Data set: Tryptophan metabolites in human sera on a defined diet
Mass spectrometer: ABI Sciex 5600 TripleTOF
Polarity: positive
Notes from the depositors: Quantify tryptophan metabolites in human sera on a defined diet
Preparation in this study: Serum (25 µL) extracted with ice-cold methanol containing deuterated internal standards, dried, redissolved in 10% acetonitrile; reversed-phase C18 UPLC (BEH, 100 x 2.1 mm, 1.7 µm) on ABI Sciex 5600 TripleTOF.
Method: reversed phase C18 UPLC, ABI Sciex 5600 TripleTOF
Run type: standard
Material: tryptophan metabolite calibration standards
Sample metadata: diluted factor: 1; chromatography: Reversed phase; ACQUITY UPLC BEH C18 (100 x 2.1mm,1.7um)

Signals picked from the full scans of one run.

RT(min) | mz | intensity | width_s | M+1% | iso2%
7.44 | 95.093 | 1.1e2 | 46 | - | -
7.44 | 135.939 | 8.8e1 | 39 | - | -
7.44 | 170.114 | 8.4e1 | 16 | - | -
7.44 | 195.968 | 7.7e1 | 25 | - | -
7.44 | 155.987 | 7.6e1 | 32 | - | -
7.48 | 129.081 | 2.2e2 | 34 | - | -
7.48 | 102.963 | 2.1e2 | 34 | - | -
7.48 | 133.943 | 2.0e2 | 16 | - | -
7.48 | 108.971 | 1.7e2 | 28 | - | -
7.48 | 131.999 | 1.7e2 | 25 | - | -
7.48 | 139.089 | 1.7e2 | 14 | - | -
7.48 | 131.964 | 1.6e2 | 32 | - | -
7.48 | 181.104 | 1.6e2 | 16 | - | -
7.48 | 119.968 | 1.5e2 | 28 | - | -
7.48 | 167.090 | 1.5e2 | 9 | - | -
7.48 | 225.145 | 1.4e2 | 16 | - | -
7.48 | 176.990 | 1.4e2 | 11 | - | -
7.48 | 209.136 | 1.4e2 | 11 | - | -
7.48 | 230.917 | 1.4e2 | 41 | - | -
7.48 | 225.113 | 1.3e2 | 16 | - | -
7.48 | 221.140 | 1.3e2 | 44 | - | -
7.48 | 179.090 | 1.1e2 | 18 | - | -
7.48 | 133.041 | 1.1e2 | 30 | - | -
7.48 | 201.029 | 1.1e2 | 57 | - | -
7.48 | 169.103 | 9.8e1 | 16 | - | -
7.48 | 127.088 | 9.7e1 | 41 | - | -
7.48 | 137.110 | 8.8e1 | 34 | - | -
7.48 | 82.020 | 8.7e1 | 46 | - | -
7.48 | 155.123 | 8.7e1 | 30 | - | -
7.48 | 234.890 | 7.4e1 | 11 | - | -
7.48 | 195.195 | 6.7e1 | 30 | - | -
7.48 | 148.993 | 6.5e1 | 18 | - | -
7.51 | 197.147 | 7.1e1 | 9 | - | -
7.55 | 157.113 | 1.0e2 | 11 | - | -
7.59 | 158.100 | 4.0e1 | 16 | - | -
7.67 | 72.086 | 4.3e1 | 16 | - | -
7.71 | 193.939 | 1.1e2 | 30 | - | -
7.71 | 169.106 | 1.0e2 | 25 | - | -
7.71 | 150.090 | 8.0e1 | 34 | - | -
7.71 | 189.030 | 5.9e1 | 16 | - | -
